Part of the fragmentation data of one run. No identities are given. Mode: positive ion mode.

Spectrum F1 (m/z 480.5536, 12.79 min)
{"mz_values": [480.550, 446.213, 116.052, 271.339, 131.093, 478.331, 287.026, 158.956, 441.061, 184.897, 270.330, 447.223, 352.316, 441.125, 346.354, 363.289, 423.349, 439.123, 449.202, 381.317, 410.989, 465.318], "intensity_values": [100, 22, 14, 11, 11, 11, 11, 10, 9, 9, 8, 8, 8, 8, 8, 7, 7, 7, 7, 7, 7, 7]}

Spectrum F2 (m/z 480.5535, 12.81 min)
{"mz_values": [480.548, 442.126, 478.337, 441.134, 270.000, 440.144, 366.315, 172.117, 295.261, 465.301, 477.321, 450.211, 296.239, 478.491, 161.129, 398.223, 438.315, 184.883, 134.998, 311.159, 461.736, 461.339], "intensity_values": [100, 19, 16, 14, 14, 13, 13, 11, 11, 11, 11, 11, 11, 11, 10, 10, 10, 10, 9, 9, 9, 9]}

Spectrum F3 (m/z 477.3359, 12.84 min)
{"mz_values": [477.332, 475.327, 285.020, 121.103, 341.256, 135.003, 271.975, 270.323, 409.328, 167.991, 310.306, 200.948, 394.187, 191.050, 363.248, 270.983, 439.174, 474.414, 184.946, 439.141, 116.053, 184.886], "intensity_values": [100, 77, 31, 26, 25, 24, 23, 23, 23, 22, 21, 20, 20, 19, 19, 18, 18, 18, 18, 18, 17, 17]}

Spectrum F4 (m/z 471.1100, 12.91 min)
{"mz_values": [431.164, 227.078, 432.170, 172.115, 116.049, 200.949, 469.463, 128.139, 433.168, 238.949, 197.977, 228.093, 451.318, 204.082, 318.152, 440.815, 173.116, 294.024, 174.111, 134.998, 316.001, 175.001], "intensity_values": [100, 43, 36, 34, 27, 22, 19, 17, 16, 15, 13, 13, 13, 12, 12, 12, 12, 11, 11, 11, 11, 10]}

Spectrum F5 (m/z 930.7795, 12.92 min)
{"mz_values": [522.596, 523.599, 172.114, 524.605, 409.186, 525.608, 520.588], "intensity_values": [100, 45, 11, 8, 5, 4, 4]}

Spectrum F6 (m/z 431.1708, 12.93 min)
{"mz_values": [431.165, 227.077, 172.116, 116.052, 228.081, 229.073, 245.087, 226.952, 316.128, 158.962], "intensity_values": [100, 90, 26, 13, 13, 10, 8, 7, 3, 3]}

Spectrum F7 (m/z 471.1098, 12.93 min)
{"mz_values": [471.104, 172.113, 431.166, 116.053, 200.950, 433.163, 227.079, 469.327, 421.800, 157.065, 357.130, 135.003, 168.004, 174.115, 336.839, 155.031, 288.035, 128.141, 129.146, 173.116, 431.286, 265.062], "intensity_values": [100, 86, 68, 33, 27, 26, 24, 19, 19, 18, 16, 15, 14, 14, 14, 14, 14, 13, 13, 13, 12, 12]}

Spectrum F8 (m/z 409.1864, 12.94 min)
{"mz_values": [172.116, 204.088, 116.052, 173.119, 184.075, 206.083, 174.114, 128.144, 205.090, 264.268], "intensity_values": [100, 24, 14, 12, 5, 5, 4, 4, 4, 3]}

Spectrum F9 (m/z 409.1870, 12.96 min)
{"mz_values": [172.116, 204.089, 184.074, 173.120, 264.266, 116.055, 205.093, 206.088, 265.277, 121.099, 128.155, 407.347, 124.998, 125.136, 262.254, 135.004, 174.115, 266.255, 175.122, 405.296, 233.225, 240.184], "intensity_values": [100, 35, 30, 20, 15, 14, 11, 11, 8, 7, 6, 6, 6, 6, 6, 6, 6, 5, 5, 5, 5, 5]}

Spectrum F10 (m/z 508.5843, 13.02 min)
{"mz_values": [508.580, 506.230, 471.104, 135.000, 204.089, 370.927, 171.113, 406.273, 172.988, 268.305, 310.334, 265.969, 505.396, 138.070, 256.307, 270.315, 319.797, 284.337, 155.123, 389.290, 165.165, 449.375], "intensity_values": [100, 10, 9, 9, 6, 6, 6, 6, 6, 6, 6, 6, 6, 5, 5, 5, 5, 5, 5, 5, 5, 5]}

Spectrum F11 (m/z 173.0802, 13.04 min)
{"mz_values": [173.079, 135.108, 159.084, 133.060, 130.929, 158.094, 160.102, 134.102, 128.962], "intensity_values": [100, 22, 11, 11, 10, 10, 9, 8, 7]}

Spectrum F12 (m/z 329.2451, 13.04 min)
{"mz_values": [329.242, 286.279, 286.309, 327.339, 244.183, 287.289, 285.274, 250.162, 272.293, 261.126, 283.172, 292.300, 268.283, 221.869, 289.267, 249.262, 303.157, 298.137, 167.182, 218.070, 287.221, 287.083], "intensity_values": [100, 18, 17, 9, 8, 8, 8, 8, 8, 8, 7, 7, 7, 7, 7, 7, 6, 6, 5, 5, 5, 4]}

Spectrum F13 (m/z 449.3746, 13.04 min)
{"mz_values": [449.371, 167.996, 447.364, 329.240, 123.122, 221.196, 391.299, 447.214, 133.099, 193.157, 400.797, 208.177, 386.281, 170.004, 209.158, 446.322, 245.222, 169.002, 263.239, 272.100, 264.246, 291.259], "intensity_values": [100, 60, 15, 11, 11, 11, 11, 10, 10, 10, 10, 10, 10, 9, 9, 9, 9, 9, 9, 9, 9, 9]}

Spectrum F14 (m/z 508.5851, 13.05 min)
{"mz_values": [508.581, 172.116, 173.121, 116.054, 174.113, 506.234, 506.470, 451.327, 506.363, 184.900, 143.861, 139.110, 321.201, 507.079, 470.083, 118.052, 256.293, 137.068, 443.124, 438.257, 173.087, 175.117], "intensity_values": [100, 28, 25, 16, 14, 12, 11, 9, 8, 8, 7, 7, 7, 7, 6, 6, 6, 6, 6, 6, 6, 6]}

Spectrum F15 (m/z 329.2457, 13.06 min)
{"mz_values": [329.242, 286.283, 287.287, 136.115, 109.099, 261.123, 200.154, 313.114, 121.097, 285.285, 223.119, 113.076, 308.905, 269.127, 263.160, 304.292, 289.257, 187.148, 216.094, 229.224, 272.238, 310.313], "intensity_values": [100, 22, 14, 10, 9, 9, 9, 8, 7, 7, 6, 6, 6, 6, 6, 5, 5, 5, 5, 5, 5, 5]}

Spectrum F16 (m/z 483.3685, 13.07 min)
{"mz_values": [483.367, 480.551, 481.351, 481.548, 480.351, 480.465, 172.110, 182.193, 162.154, 441.301, 145.069, 284.325, 242.252, 196.111, 212.162, 445.024, 161.129, 384.269, 398.239, 294.038, 165.975, 481.316], "intensity_values": [100, 22, 14, 13, 10, 10, 9, 9, 8, 8, 7, 7, 7, 7, 7, 7, 6, 6, 6, 5, 5, 5]}

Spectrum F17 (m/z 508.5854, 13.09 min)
{"mz_values": [508.580, 172.115, 116.052, 173.118, 506.463, 281.246, 425.346, 463.796, 320.132, 256.299, 228.201, 242.289, 455.297, 151.126, 271.319, 381.333, 310.338, 443.120, 467.364, 225.124, 427.228, 174.106], "intensity_values": [100, 29, 12, 11, 10, 7, 7, 7, 6, 6, 6, 6, 6, 6, 6, 6, 6, 6, 6, 5, 5, 5]}

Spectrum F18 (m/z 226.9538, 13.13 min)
{"mz_values": [111.117, 128.143, 126.975, 208.169, 185.105, 225.115, 163.963, 225.142, 184.213, 127.124], "intensity_values": [100, 90, 79, 76, 67, 66, 64, 57, 40, 31]}

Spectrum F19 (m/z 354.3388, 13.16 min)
{"mz_values": [354.336, 331.299, 99.064, 123.118, 216.913, 330.966, 295.274, 226.955, 173.121, 194.201, 267.820, 313.289, 332.256, 352.369, 268.273, 158.114, 184.889, 270.975, 295.866, 331.259, 132.987, 351.305], "intensity_values": [100, 15, 8, 8, 8, 7, 7, 7, 7, 7, 7, 7, 7, 7, 6, 6, 6, 6, 5, 5, 5, 5]}

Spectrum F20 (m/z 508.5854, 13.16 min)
{"mz_values": [508.582, 270.317, 286.143, 256.301, 506.561, 267.305, 151.126, 506.378, 150.127, 506.469, 191.176, 271.323, 306.898, 437.870, 172.116, 254.287, 332.067, 284.328, 373.304, 130.993, 337.076, 301.203], "intensity_values": [100, 6, 4, 4, 4, 4, 4, 4, 3, 3, 3, 3, 3, 3, 3, 3, 3, 3, 3, 3, 3, 3]}

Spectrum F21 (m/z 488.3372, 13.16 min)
{"mz_values": [488.332, 486.490, 352.902, 282.907, 167.988, 449.293, 238.925, 200.861, 301.141, 485.377, 486.254, 226.949, 236.929, 206.127, 284.909, 216.923, 447.325, 151.124, 281.233, 451.315, 471.357, 360.201], "intensity_values": [100, 14, 9, 9, 8, 8, 7, 7, 7, 7, 7, 7, 6, 6, 6, 6, 6, 6, 5, 5, 5, 5]}

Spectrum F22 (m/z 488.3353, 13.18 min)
{"mz_values": [488.333, 294.936, 226.952, 423.313, 172.124, 284.922, 254.134, 467.317, 485.328, 156.962, 447.290, 449.312, 204.174, 209.170, 428.286, 150.132, 449.144, 200.957, 296.870, 182.013, 158.966, 180.173], "intensity_values": [100, 14, 13, 13, 11, 11, 9, 9, 9, 9, 9, 9, 9, 9, 9, 8, 8, 8, 8, 7, 7, 7]}

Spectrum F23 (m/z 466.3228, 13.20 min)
{"mz_values": [466.317, 464.354, 300.181, 174.126, 359.196, 463.338, 362.200, 404.303, 226.960, 464.421, 128.145, 156.982, 271.975, 423.227, 361.198, 464.314, 425.288, 197.974, 329.215, 463.311, 265.963, 450.317], "intensity_values": [100, 20, 17, 13, 12, 12, 11, 11, 10, 10, 9, 9, 9, 9, 9, 9, 9, 9, 9, 9, 8, 8]}

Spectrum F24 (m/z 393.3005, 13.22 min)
{"mz_values": [393.297, 347.414, 149.024, 391.694, 167.038, 225.154, 374.324, 150.028, 184.071, 281.169, 226.949, 351.238, 378.165, 391.154, 391.298, 353.393, 391.347, 355.338, 311.875, 242.104, 264.262, 276.149], "intensity_values": [100, 3, 2, 2, 2, 2, 2, 2, 2, 2, 2, 2, 2, 2, 2, 1, 1, 1, 1, 1, 1, 1]}

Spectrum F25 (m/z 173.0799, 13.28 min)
{"mz_values": [173.079, 158.086, 144.085, 131.071, 100.077], "intensity_values": [100, 8, 6, 5, 4]}

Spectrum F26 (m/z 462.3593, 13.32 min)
{"mz_values": [462.358, 150.131, 402.248, 335.102, 417.311, 460.283, 415.195, 459.324, 158.963, 217.101, 233.137, 329.240, 459.263, 460.334, 258.106, 200.955, 319.264, 421.060, 326.894, 254.251, 393.345, 423.337], "intensity_values": [100, 25, 9, 9, 8, 8, 8, 8, 8, 8, 7, 7, 7, 7, 7, 7, 7, 7, 7, 6, 6, 6]}

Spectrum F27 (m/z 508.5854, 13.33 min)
{"mz_values": [508.580, 256.299, 150.128, 506.469, 506.363, 301.213, 135.002, 461.783, 488.257, 505.992, 440.234, 206.098, 207.085, 240.085, 304.969, 435.187, 506.529, 270.310, 505.448, 106.952, 402.775, 506.305], "intensity_values": [100, 5, 5, 4, 4, 4, 3, 3, 3, 3, 3, 3, 3, 3, 3, 3, 3, 3, 3, 3, 3, 3]}

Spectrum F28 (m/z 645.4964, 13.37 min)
{"mz_values": [645.492, 643.468, 505.939, 150.130, 628.617, 242.020, 419.220, 560.107, 226.949, 643.617, 334.356, 381.209, 591.451, 448.246, 511.492, 577.407, 278.128, 244.980, 587.416, 295.986, 135.100, 359.213], "intensity_values": [100, 5, 4, 4, 4, 4, 4, 4, 3, 3, 3, 3, 3, 3, 3, 3, 3, 3, 3, 3, 3, 3]}

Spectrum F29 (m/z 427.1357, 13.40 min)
{"mz_values": [128.144, 172.116, 204.088, 427.132, 116.052, 318.000, 363.190, 328.001, 425.273, 191.157, 140.147, 180.042, 173.122, 395.134, 234.031, 210.040, 425.384, 360.322, 394.155, 364.197, 174.113, 183.051], "intensity_values": [100, 38, 37, 34, 27, 22, 20, 20, 18, 17, 17, 16, 15, 15, 15, 14, 14, 13, 13, 13, 13, 13]}

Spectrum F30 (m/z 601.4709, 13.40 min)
{"mz_values": [601.465, 427.134, 599.452, 599.487, 236.062, 136.110, 599.473, 599.533, 598.480, 270.978, 440.135, 461.895, 150.123, 439.127, 150.149, 387.271, 396.887, 463.873, 336.941, 397.946, 462.868, 598.601], "intensity_values": [100, 8, 6, 6, 5, 5, 5, 5, 4, 4, 4, 4, 4, 4, 4, 4, 4, 4, 4, 4, 3, 3]}

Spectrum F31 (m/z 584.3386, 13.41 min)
{"mz_values": [584.333, 455.182, 172.115, 150.128, 156.140, 582.407, 282.277, 367.089, 216.925, 373.231, 543.467, 226.950, 268.081, 364.244, 299.211, 538.513, 116.055, 395.220, 552.797, 152.143, 581.651, 224.047], "intensity_values": [100, 22, 19, 18, 16, 15, 13, 12, 12, 11, 9, 9, 9, 9, 8, 8, 8, 8, 7, 7, 7, 7]}

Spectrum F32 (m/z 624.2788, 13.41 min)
{"mz_values": [622.030, 540.010, 393.972, 331.955, 455.979, 420.889, 475.991, 477.986, 413.976, 541.032, 150.132, 291.935, 622.631, 248.918, 310.998, 558.005, 622.529, 477.001, 351.966, 214.998, 373.968, 603.626], "intensity_values": [100, 16, 11, 7, 6, 6, 6, 6, 6, 6, 5, 5, 5, 5, 5, 5, 4, 4, 4, 4, 4, 4]}

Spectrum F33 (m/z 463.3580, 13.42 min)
{"mz_values": [463.356, 461.338, 460.379, 161.025, 442.978, 349.867, 270.307, 173.121, 329.241, 274.261, 419.330, 461.480, 396.886, 258.186, 97.101, 258.903, 313.364, 421.199, 426.394, 461.783, 326.890, 444.298], "intensity_values": [100, 24, 19, 15, 15, 13, 13, 12, 12, 12, 12, 12, 12, 11, 11, 10, 10, 10, 10, 10, 9, 9]}

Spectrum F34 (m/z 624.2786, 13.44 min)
{"mz_values": [622.027, 558.023, 540.002, 351.964, 393.975, 158.963, 477.994, 150.130, 541.006, 416.949, 391.902, 455.981, 332.931, 242.928, 415.974, 621.427, 622.533, 289.945, 352.896, 621.615, 331.953, 335.007], "intensity_values": [100, 12, 12, 11, 9, 9, 8, 8, 8, 7, 6, 6, 6, 6, 6, 6, 6, 6, 6, 6, 6, 6]}

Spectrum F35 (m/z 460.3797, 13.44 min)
{"mz_values": [460.375, 457.457, 226.952, 457.338, 132.987, 323.914, 323.306, 304.969, 190.926, 109.099, 192.030, 339.286, 393.206, 302.219, 326.876, 391.170, 265.970, 200.951, 458.346, 458.471, 377.186, 244.211], "intensity_values": [100, 14, 13, 13, 12, 11, 11, 11, 11, 10, 10, 9, 9, 9, 9, 9, 9, 8, 8, 8, 8, 7]}

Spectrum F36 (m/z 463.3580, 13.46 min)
{"mz_values": [463.353, 461.338, 460.375, 328.966, 460.325, 232.044, 200.956, 256.274, 243.940, 226.949, 393.219, 460.715, 447.273, 172.120, 158.968, 180.066, 270.988, 423.321, 451.831, 260.953, 184.016, 419.318], "intensity_values": [100, 31, 10, 8, 7, 7, 7, 7, 7, 7, 7, 6, 6, 6, 6, 6, 5, 5, 5, 5, 5, 5]}

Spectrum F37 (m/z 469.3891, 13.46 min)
{"mz_values": [469.385, 172.115, 466.535, 116.055, 467.543, 431.331, 173.074, 466.492, 467.314, 200.950, 427.142, 268.210, 152.145, 216.931, 467.394, 286.979, 226.949, 238.144, 329.847, 373.796, 401.295, 430.331], "intensity_values": [100, 14, 11, 10, 8, 6, 5, 5, 5, 5, 5, 4, 4, 4, 4, 4, 4, 4, 4, 4, 4, 4]}

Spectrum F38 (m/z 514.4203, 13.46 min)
{"mz_values": [514.415, 511.324, 512.503, 283.262, 150.132, 512.333, 473.411, 312.304, 158.965, 169.107, 190.168, 378.953, 256.258, 309.984, 315.909, 311.291, 475.318, 257.269, 385.202, 495.341, 322.984, 309.206], "intensity_values": [100, 26, 25, 23, 16, 15, 12, 12, 11, 11, 11, 11, 10, 10, 10, 10, 10, 10, 10, 9, 9, 9]}

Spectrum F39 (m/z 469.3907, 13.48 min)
{"mz_values": [469.384, 466.531, 172.116, 467.534, 467.343, 202.101, 467.437, 427.276, 467.499, 299.318, 299.254, 200.950, 325.338, 466.441, 377.325, 116.056, 268.018, 265.963, 422.331, 428.129, 129.150, 173.129], "intensity_values": [100, 12, 10, 7, 6, 5, 4, 4, 4, 4, 4, 4, 4, 4, 4, 4, 3, 3, 3, 3, 3, 3]}

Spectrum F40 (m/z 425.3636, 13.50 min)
{"mz_values": [425.361, 116.052, 172.118, 379.179, 236.063, 288.040, 195.131, 267.214, 184.126, 423.391, 150.127, 158.961, 255.163, 218.917, 244.855, 275.085, 256.299, 379.326, 423.309, 174.110, 274.967, 175.027], "intensity_values": [100, 9, 9, 9, 8, 8, 8, 8, 8, 8, 8, 7, 7, 7, 7, 7, 7, 7, 7, 6, 6, 6]}

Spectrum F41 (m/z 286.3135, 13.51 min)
{"mz_values": [286.312, 284.294, 207.120, 245.148, 268.268, 139.136, 217.104, 218.923, 284.328, 160.115, 271.126, 143.086, 284.150, 216.922, 239.152], "intensity_values": [100, 19, 12, 10, 10, 9, 9, 8, 8, 7, 7, 7, 7, 6, 6]}

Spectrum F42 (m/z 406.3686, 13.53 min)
{"mz_values": [406.366, 184.074, 264.272, 270.977, 265.120, 129.069, 135.005, 404.303, 186.081, 367.230, 363.347, 291.175, 184.894, 177.111, 95.086, 167.991, 210.008, 363.297, 382.913, 265.262, 366.975, 125.000], "intensity_values": [100, 14, 12, 9, 8, 7, 7, 7, 6, 6, 6, 6, 6, 6, 5, 5, 5, 5, 5, 5, 5, 5]}

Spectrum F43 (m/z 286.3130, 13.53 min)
{"mz_values": [286.310, 216.924, 284.291, 261.915, 158.966, 217.116, 243.890, 174.128, 129.986, 245.884, 263.896, 284.335, 217.002], "intensity_values": [100, 22, 21, 15, 13, 11, 11, 11, 9, 9, 9, 6, 6]}

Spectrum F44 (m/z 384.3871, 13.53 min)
{"mz_values": [384.385, 367.364, 382.327, 137.136, 340.346, 382.288, 260.195, 367.398, 169.029, 381.310, 366.378, 165.165, 285.171, 303.213, 344.239, 368.360, 184.072, 172.117, 340.259, 359.050, 254.979, 217.087], "intensity_values": [100, 10, 9, 9, 9, 9, 8, 7, 7, 7, 7, 6, 6, 6, 6, 6, 6, 6, 6, 6, 5, 5]}

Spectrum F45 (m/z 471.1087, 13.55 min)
{"mz_values": [471.103, 172.116, 116.052, 286.036, 469.384, 200.952, 469.326, 296.877, 432.334, 173.124, 404.935, 406.365, 134.996, 217.116, 287.012, 269.029, 404.975, 429.304, 430.079, 468.464, 266.151, 208.077], "intensity_values": [100, 43, 36, 19, 17, 12, 11, 10, 10, 9, 8, 8, 8, 8, 8, 7, 7, 7, 7, 7, 7, 7]}

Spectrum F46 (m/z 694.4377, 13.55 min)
{"mz_values": [694.431, 424.139, 425.144, 226.948, 150.127, 691.548, 426.136, 369.082, 427.152, 430.916, 397.150, 200.954, 396.147, 442.224, 434.677, 261.136, 691.814, 175.078, 478.408, 654.566, 680.412, 249.140], "intensity_values": [100, 88, 51, 24, 14, 12, 12, 11, 11, 11, 9, 9, 9, 9, 8, 8, 8, 8, 8, 8, 8, 7]}

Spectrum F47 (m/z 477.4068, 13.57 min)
{"mz_values": [477.401, 282.282, 475.324, 228.232, 475.388, 256.262, 270.975, 474.442, 135.001, 196.132, 441.307, 169.136, 172.109, 394.218, 309.311, 475.270, 173.079, 312.318, 198.956, 355.383, 283.279, 429.374], "intensity_values": [100, 12, 12, 11, 8, 6, 5, 5, 5, 5, 4, 4, 4, 4, 4, 4, 4, 4, 4, 3, 3, 3]}

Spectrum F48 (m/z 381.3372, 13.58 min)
{"mz_values": [381.332, 321.151, 379.195, 200.137, 168.995, 107.969, 176.066, 173.079, 354.131, 172.115, 313.124, 352.167, 365.189, 167.988, 248.101, 175.112, 254.055, 379.300, 235.244, 226.949, 342.214], "intensity_values": [100, 9, 9, 9, 7, 7, 6, 6, 6, 6, 6, 6, 5, 5, 5, 5, 5, 5, 5, 4, 4]}

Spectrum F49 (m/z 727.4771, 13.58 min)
{"mz_values": [685.435, 686.432, 727.466, 725.579, 724.573, 687.443, 311.257, 589.549, 150.126, 724.662, 656.589, 441.297, 590.821, 687.266, 270.985, 136.112, 107.965, 437.857, 547.583, 311.928, 286.305, 310.836], "intensity_values": [100, 66, 52, 40, 32, 27, 20, 19, 17, 16, 15, 15, 13, 13, 12, 11, 11, 11, 11, 11, 11, 11]}

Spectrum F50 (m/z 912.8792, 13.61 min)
{"mz_values": [494.564, 495.570, 217.106, 496.575, 218.109, 686.453, 850.683, 870.699, 494.323, 321.248, 835.636, 910.588, 614.516, 396.347, 312.994, 492.311, 678.908, 910.351, 850.313, 349.175, 396.886, 464.542], "intensity_values": [100, 43, 12, 9, 7, 7, 7, 6, 6, 6, 6, 6, 6, 6, 6, 6, 6, 6, 6, 5, 5, 5]}

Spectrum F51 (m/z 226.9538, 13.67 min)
{"mz_values": [158.962, 168.145, 197.110, 133.968, 184.207, 210.115, 225.144, 171.090, 224.885], "intensity_values": [100, 91, 91, 84, 83, 69, 69, 67, 44]}

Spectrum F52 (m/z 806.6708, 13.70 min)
{"mz_values": [441.296, 442.300, 184.075, 388.352, 578.281, 491.936, 172.122, 270.978, 443.306, 150.127, 136.110, 135.006, 720.849, 606.113, 226.947, 537.916, 600.879, 741.752, 185.078, 610.442, 178.047, 263.105], "intensity_values": [100, 37, 15, 9, 7, 7, 6, 6, 6, 6, 6, 6, 5, 5, 5, 5, 5, 5, 5, 5, 5, 5]}

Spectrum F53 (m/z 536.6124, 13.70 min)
{"mz_values": [536.607, 534.502, 256.265, 173.076, 274.891, 198.967, 214.123, 534.387, 130.070, 484.487, 150.127, 480.509, 103.092, 497.367, 363.771, 492.532, 401.949, 533.547, 294.789, 197.973, 282.271, 284.331], "intensity_values": [100, 30, 24, 19, 17, 17, 15, 14, 14, 13, 13, 13, 12, 12, 12, 11, 11, 11, 11, 10, 10, 10]}

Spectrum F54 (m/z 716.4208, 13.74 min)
{"mz_values": [716.411, 150.128, 714.560, 578.559, 447.912, 577.544, 172.120, 217.112, 417.246, 169.996, 713.309, 430.916, 253.263, 268.305, 297.237, 571.045, 286.302, 226.964, 334.014, 354.104, 459.328, 701.758], "intensity_values": [100, 28, 28, 25, 25, 25, 22, 21, 20, 19, 18, 18, 17, 17, 17, 17, 16, 16, 16, 16, 15, 15]}

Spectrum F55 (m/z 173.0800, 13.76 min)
{"mz_values": [173.079, 135.104, 159.091, 158.966, 160.097, 131.041], "intensity_values": [100, 14, 8, 7, 6, 6]}

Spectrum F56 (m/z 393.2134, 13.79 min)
{"mz_values": [393.210, 158.964, 226.950, 184.072, 256.975, 144.136, 183.112, 260.876, 171.966, 364.318, 391.299, 391.382, 116.048, 380.195, 350.302, 364.170, 210.011, 184.883, 183.007, 282.308, 391.205, 133.067], "intensity_values": [100, 26, 14, 13, 12, 12, 11, 10, 10, 10, 9, 9, 8, 8, 8, 8, 7, 7, 7, 7, 7, 6]}

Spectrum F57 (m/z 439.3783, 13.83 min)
{"mz_values": [439.375, 437.355, 437.238, 308.241, 177.047, 230.250, 137.129, 135.079, 285.215, 282.275, 349.137, 400.992, 437.532, 422.351, 231.175, 412.370, 420.402, 183.970, 218.923, 302.974, 436.413, 303.892], "intensity_values": [100, 13, 11, 6, 6, 5, 5, 5, 4, 4, 4, 4, 4, 4, 4, 4, 4, 4, 4, 4, 4, 4]}

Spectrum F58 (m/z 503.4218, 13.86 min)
{"mz_values": [503.417, 501.275, 500.281, 463.350, 464.352, 462.331, 461.335, 465.376, 501.346, 419.293, 501.397, 255.978, 437.199, 500.514, 501.441, 501.196, 243.937, 226.950, 364.962, 457.402, 466.370, 462.392], "intensity_values": [100, 42, 27, 15, 13, 12, 11, 9, 8, 8, 7, 7, 7, 7, 7, 7, 6, 6, 6, 6, 6, 6]}

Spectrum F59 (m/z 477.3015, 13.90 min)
{"mz_values": [310.311, 311.314, 477.296], "intensity_values": [100, 19, 14]}

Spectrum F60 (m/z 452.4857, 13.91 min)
{"mz_values": [452.483, 228.234, 450.326, 450.399, 172.177, 118.085, 198.101, 256.260, 320.011, 271.113, 450.740, 449.372, 284.298, 289.191, 313.938, 335.959, 450.241, 404.907, 406.254, 195.129, 315.015, 411.009], "intensity_values": [100, 14, 13, 9, 7, 7, 7, 6, 6, 6, 5, 5, 5, 5, 5, 5, 5, 4, 4, 4, 4, 4]}

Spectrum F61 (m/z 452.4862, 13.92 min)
{"mz_values": [452.480, 228.229, 256.259, 450.344, 284.296, 382.310, 229.239, 200.215, 247.221, 239.158, 249.102, 269.222, 354.374, 116.108, 125.133, 309.252, 271.932, 319.178, 324.900, 450.419, 385.096, 410.291], "intensity_values": [100, 18, 13, 13, 10, 9, 8, 7, 7, 7, 7, 7, 6, 6, 6, 6, 6, 6, 6, 6, 5, 5]}

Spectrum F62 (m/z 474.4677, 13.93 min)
{"mz_values": [310.309, 474.462, 311.312, 135.003, 145.107, 200.951, 270.976, 271.978, 336.928, 136.001, 172.115, 336.955, 149.036, 177.999, 404.899, 292.092, 310.373, 472.474, 116.054, 366.986, 376.320], "intensity_values": [100, 31, 12, 7, 6, 5, 5, 4, 4, 4, 4, 4, 4, 4, 4, 4, 4, 3, 3, 3, 3]}

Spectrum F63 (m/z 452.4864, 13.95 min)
{"mz_values": [452.482, 228.233, 256.268, 200.199, 450.218, 107.084, 408.427, 450.319, 427.187, 319.036, 385.894, 450.421, 114.092, 300.326, 312.328, 284.288, 450.397, 158.964, 450.407, 413.260, 231.990, 218.923], "intensity_values": [100, 17, 10, 8, 7, 6, 6, 5, 5, 5, 5, 4, 4, 4, 4, 4, 4, 4, 4, 4, 4, 3]}

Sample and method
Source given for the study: mixed oral bacterial isolates
Mass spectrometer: maXis
Material: biofilm extract
Medium: SHI medium with sucrose
Project: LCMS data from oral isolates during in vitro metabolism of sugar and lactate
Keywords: oral bacteria
